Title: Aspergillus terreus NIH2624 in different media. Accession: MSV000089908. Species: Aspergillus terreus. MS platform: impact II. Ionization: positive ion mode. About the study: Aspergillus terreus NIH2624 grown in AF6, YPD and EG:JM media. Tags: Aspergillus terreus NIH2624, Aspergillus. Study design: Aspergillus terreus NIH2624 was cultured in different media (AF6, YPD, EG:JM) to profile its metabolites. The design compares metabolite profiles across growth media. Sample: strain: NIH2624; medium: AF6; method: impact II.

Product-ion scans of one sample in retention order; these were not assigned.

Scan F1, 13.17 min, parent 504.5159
mass/charge = 239.2341, 256.2613, 257.2647, 264.2667, 266.2823, 267.2857, 268.2979, 269.3015, 366.3730, 380.3888, 394.4044, 408.4207, 422.4367, 504.5159
RelativeIntensity = 0.08, 0.10, 0.02, 0.03, 0.43, 0.08, 1.00, 0.17, 0.01, 0.02, 0.02, 0.02, 0.02, 0.12

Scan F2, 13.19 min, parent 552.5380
mass/charge = 133.0809, 177.1073, 239.2337, 256.2613, 266.2824, 268.2979, 269.3012, 429.3179, 473.3463, 506.5314, 507.5346, 508.5378, 549.3463, 550.6301
RelativeIntensity = 0.02, 0.02, 0.02, 0.02, 0.01, 0.36, 0.06, 0.01, 0.01, 1.00, 0.39, 0.07, 0.01, 0.13

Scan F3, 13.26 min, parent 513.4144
mass/charge = 133.0808, 177.1076, 239.1453, 268.2974, 269.3018, 270.3048, 271.3073, 280.2621, 327.2003, 341.3044, 509.5462, 510.5519, 511.3992, 513.4147
RelativeIntensity = 0.11, 0.12, 0.05, 0.05, 0.10, 0.14, 0.05, 0.05, 0.05, 0.07, 0.44, 0.17, 0.06, 1.00

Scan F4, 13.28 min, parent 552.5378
mass/charge = 133.0805, 177.1077, 239.2343, 256.2607, 266.2821, 268.2981, 269.3017, 280.2623, 396.3848, 506.5317, 507.5352, 508.5383, 549.3438, 550.6313
RelativeIntensity = 0.02, 0.02, 0.02, 0.02, 0.01, 0.34, 0.06, 0.03, 0.01, 1.00, 0.38, 0.06, 0.01, 0.19

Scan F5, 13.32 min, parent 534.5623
mass/charge = 239.2341, 256.2614, 268.2979, 280.2611, 282.2773, 294.3134, 296.2575, 296.3297, 297.3328, 298.2728, 363.7909, 531.3893, 532.3923, 534.5632
RelativeIntensity = 0.04, 0.04, 0.09, 0.04, 0.02, 0.03, 0.03, 0.59, 0.13, 0.04, 0.03, 0.48, 0.19, 1.00

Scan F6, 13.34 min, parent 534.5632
mass/charge = 239.2338, 256.2614, 268.2979, 280.2623, 294.3135, 296.2579, 296.3295, 297.3332, 298.2721, 363.7897, 531.3521, 531.3890, 532.3922, 534.5626
RelativeIntensity = 0.04, 0.04, 0.07, 0.04, 0.03, 0.03, 0.59, 0.12, 0.04, 0.03, 0.03, 0.53, 0.18, 1.00

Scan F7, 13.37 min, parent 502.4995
mass/charge = 239.2341, 256.2613, 264.2666, 265.2701, 266.2823, 267.2856, 268.2980, 269.3015, 366.3728, 380.3886, 394.4045, 408.4206, 422.4362, 436.4527
RelativeIntensity = 0.08, 0.10, 0.07, 0.01, 0.40, 0.07, 1.00, 0.09, 0.02, 0.02, 0.02, 0.02, 0.02, 0.02

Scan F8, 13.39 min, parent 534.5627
mass/charge = 239.2337, 256.2617, 268.2980, 280.2628, 282.2782, 296.2576, 296.3296, 297.3329, 298.2726, 408.7891, 531.3536, 531.3888, 532.3922, 534.5632
RelativeIntensity = 0.04, 0.04, 0.08, 0.03, 0.02, 0.03, 0.57, 0.13, 0.03, 0.02, 0.03, 0.51, 0.21, 1.00

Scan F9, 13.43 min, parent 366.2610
mass/charge = 173.0045, 176.1388, 194.1114, 244.1550, 256.2619, 280.1493, 318.2396, 319.2426, 320.2555, 321.2599, 324.3252, 325.3282, 364.2459, 366.2610
RelativeIntensity = 0.07, 0.12, 0.09, 0.09, 0.20, 0.09, 0.31, 0.08, 1.00, 0.21, 0.91, 0.17, 0.17, 0.15

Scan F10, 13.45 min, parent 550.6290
mass/charge = 133.0805, 239.2341, 256.2624, 266.2841, 268.2982, 269.3018, 280.2625, 504.5173, 506.5316, 507.5350, 508.5378, 546.4084, 547.3795, 550.6312
RelativeIntensity = 0.01, 0.03, 0.02, 0.02, 0.38, 0.07, 0.01, 0.01, 1.00, 0.34, 0.06, 0.02, 0.03, 0.62

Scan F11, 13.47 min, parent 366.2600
mass/charge = 176.1390, 194.1116, 220.1281, 244.1554, 256.2614, 257.2649, 280.1507, 318.2403, 320.2555, 321.2585, 324.3253, 325.3286, 364.2453, 366.2633
RelativeIntensity = 0.09, 0.10, 0.09, 0.14, 0.65, 0.10, 0.14, 0.35, 1.00, 0.24, 0.92, 0.13, 0.18, 0.10

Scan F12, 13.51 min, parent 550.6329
mass/charge = 239.2344, 256.2614, 266.2813, 268.2983, 269.3011, 280.2629, 504.5171, 506.5320, 507.5353, 508.5383, 546.4089, 547.3800, 548.3804, 550.6312
RelativeIntensity = 0.03, 0.01, 0.01, 0.21, 0.05, 0.02, 0.02, 0.49, 0.19, 0.04, 0.03, 0.06, 0.02, 1.00

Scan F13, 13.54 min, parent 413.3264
mass/charge = 147.0861, 156.1349, 170.0060, 172.1122, 172.1653, 184.0228, 198.0382, 214.1765, 283.2610, 372.1776, 410.4353, 411.3075, 411.4373, 413.3245
RelativeIntensity = 0.01, 0.02, 0.03, 0.01, 0.02, 0.02, 0.01, 0.01, 0.01, 0.01, 0.03, 0.03, 0.01, 1.00

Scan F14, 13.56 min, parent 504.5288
mass/charge = 239.2343, 240.2376, 256.2613, 257.2647, 266.2823, 267.2859, 268.2980, 269.3016, 366.3725, 380.3885, 394.4049, 408.4207, 422.4366, 501.3783
RelativeIntensity = 0.09, 0.02, 0.13, 0.02, 0.71, 0.13, 1.00, 0.17, 0.02, 0.02, 0.03, 0.03, 0.03, 0.04

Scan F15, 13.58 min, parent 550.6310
mass/charge = 133.0810, 266.2824, 268.2980, 269.3017, 504.5165, 506.5313, 507.5351, 508.5381, 533.4908, 533.9947, 546.4071, 547.3813, 548.3845, 550.6307
RelativeIntensity = 0.01, 0.03, 0.11, 0.02, 0.02, 0.26, 0.09, 0.01, 0.01, 0.01, 0.03, 0.05, 0.02, 1.00

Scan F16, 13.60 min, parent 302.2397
mass/charge = 198.0375, 212.0537, 212.2336, 213.2376, 226.0706, 254.2455, 255.1541, 257.2651, 298.3090, 298.3464, 299.1461, 299.1805, 299.3130, 300.2894
RelativeIntensity = 0.06, 0.07, 1.00, 0.13, 0.10, 0.05, 0.08, 0.05, 0.08, 0.08, 0.07, 0.13, 0.06, 0.06

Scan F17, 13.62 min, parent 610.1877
mass/charge = 177.1077, 221.0807, 266.9973, 281.0491, 318.2393, 319.2421, 355.0693, 356.0703, 357.0679, 400.9850, 578.4615, 606.4299, 607.4309, 607.5298
RelativeIntensity = 0.12, 0.45, 0.19, 0.31, 0.88, 0.19, 1.00, 0.34, 0.19, 0.11, 0.13, 0.36, 0.11, 0.12

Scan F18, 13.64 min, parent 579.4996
mass/charge = 124.0824, 133.0810, 177.1086, 195.1195, 278.2453, 283.1723, 284.2630, 288.2527, 298.3090, 575.4150, 576.4184, 577.3740, 577.4208, 579.4982
RelativeIntensity = 0.03, 0.04, 0.04, 0.03, 0.03, 0.02, 0.05, 0.02, 0.02, 0.60, 0.45, 0.13, 0.09, 1.00

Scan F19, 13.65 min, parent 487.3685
mass/charge = 282.2777, 283.1731, 284.1774, 315.1788, 415.2525, 441.3199, 443.2509, 483.5049, 484.4176, 484.5110, 485.3113, 485.3458, 485.3835, 487.3621
RelativeIntensity = 0.02, 0.05, 0.03, 0.02, 0.01, 0.01, 0.02, 0.02, 0.01, 0.01, 0.03, 0.05, 0.04, 1.00

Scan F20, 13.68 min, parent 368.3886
mass/charge = 176.1390, 194.1118, 244.1544, 256.2612, 257.2649, 280.1505, 283.2614, 311.1653, 320.2548, 321.2589, 324.3249, 325.3285, 339.1977, 368.3882
RelativeIntensity = 0.02, 0.01, 0.02, 0.31, 0.05, 0.01, 0.07, 0.01, 0.10, 0.02, 0.10, 0.03, 0.01, 1.00

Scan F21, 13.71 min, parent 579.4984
mass/charge = 133.0804, 177.1087, 199.1657, 283.2603, 284.2642, 296.2553, 298.3141, 318.2372, 371.2254, 575.4157, 576.4194, 577.3805, 577.4199, 579.4982
RelativeIntensity = 0.04, 0.02, 0.02, 0.03, 0.02, 0.02, 0.02, 0.01, 0.02, 0.32, 0.27, 0.06, 0.08, 1.00

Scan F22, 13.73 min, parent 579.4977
mass/charge = 124.0823, 133.0805, 177.1075, 283.2614, 284.2658, 298.3087, 311.2943, 371.2270, 534.5666, 575.4152, 576.4191, 577.3760, 577.4199, 579.4980
RelativeIntensity = 0.01, 0.02, 0.03, 0.04, 0.02, 0.01, 0.01, 0.01, 0.02, 0.31, 0.27, 0.07, 0.05, 1.00

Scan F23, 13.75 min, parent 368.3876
mass/charge = 176.1392, 194.1112, 244.1550, 256.2614, 257.2631, 280.1495, 283.2615, 311.1653, 320.2549, 321.2591, 324.3249, 325.3283, 366.2607, 368.3887
RelativeIntensity = 0.04, 0.05, 0.08, 0.37, 0.08, 0.07, 0.24, 0.04, 0.38, 0.10, 0.34, 0.09, 0.04, 1.00

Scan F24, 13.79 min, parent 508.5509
mass/charge = 239.2340, 240.2372, 256.2611, 257.2646, 266.2822, 267.2854, 268.2979, 269.3013, 270.3055, 394.4048, 504.5157, 505.5193, 506.5313, 508.5452
RelativeIntensity = 0.06, 0.02, 0.10, 0.02, 0.14, 0.06, 1.00, 0.19, 0.02, 0.01, 0.03, 0.03, 0.95, 0.27

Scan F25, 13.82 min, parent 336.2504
mass/charge = 149.1272, 178.1543, 194.1114, 206.1104, 220.1276, 240.2663, 241.2684, 278.2470, 292.2217, 332.2164, 333.1512, 333.1888, 334.2352, 336.2502
RelativeIntensity = 0.12, 0.09, 0.09, 0.23, 1.00, 0.25, 0.10, 0.09, 0.14, 0.24, 0.11, 0.17, 0.57, 0.32

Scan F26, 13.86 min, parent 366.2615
mass/charge = 176.1389, 194.1104, 206.1121, 244.1548, 256.2611, 280.1497, 318.2397, 319.2416, 320.2550, 321.2587, 324.3250, 325.3302, 364.2455, 366.2614
RelativeIntensity = 0.13, 0.12, 0.08, 0.12, 0.25, 0.12, 0.30, 0.08, 1.00, 0.19, 0.69, 0.09, 0.09, 0.12

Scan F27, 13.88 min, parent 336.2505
mass/charge = 206.1104, 220.1275, 241.2696, 280.2620, 292.2223, 296.3293, 297.2884, 332.3293, 333.1515, 333.1900, 333.2127, 333.3164, 334.2348, 336.2497
RelativeIntensity = 0.30, 1.00, 0.16, 0.16, 0.11, 0.11, 0.11, 0.12, 0.16, 0.16, 0.11, 0.11, 0.38, 0.35

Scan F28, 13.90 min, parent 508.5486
mass/charge = 239.2341, 256.2611, 257.2643, 266.2823, 267.2857, 268.2979, 269.3014, 270.3056, 408.4200, 422.4361, 504.5160, 505.5195, 506.5314, 508.5462
RelativeIntensity = 0.06, 0.09, 0.02, 0.14, 0.06, 1.00, 0.19, 0.02, 0.01, 0.01, 0.04, 0.04, 0.96, 0.50

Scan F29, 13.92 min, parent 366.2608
mass/charge = 176.1393, 194.1115, 210.1061, 244.1542, 256.2603, 280.1495, 318.2386, 320.2546, 321.2591, 324.3247, 325.3281, 363.1980, 364.2460, 366.2600
RelativeIntensity = 0.15, 0.16, 0.09, 0.20, 0.15, 0.12, 0.35, 1.00, 0.21, 0.68, 0.15, 0.09, 0.11, 0.09

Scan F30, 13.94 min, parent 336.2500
mass/charge = 178.1540, 194.1105, 205.0362, 206.1114, 215.0314, 220.1272, 221.1300, 240.2666, 241.2698, 280.2601, 295.2719, 333.1884, 334.2349, 336.2506
RelativeIntensity = 0.11, 0.15, 0.11, 0.33, 0.15, 1.00, 0.15, 0.37, 0.14, 0.12, 0.11, 0.19, 0.47, 0.53
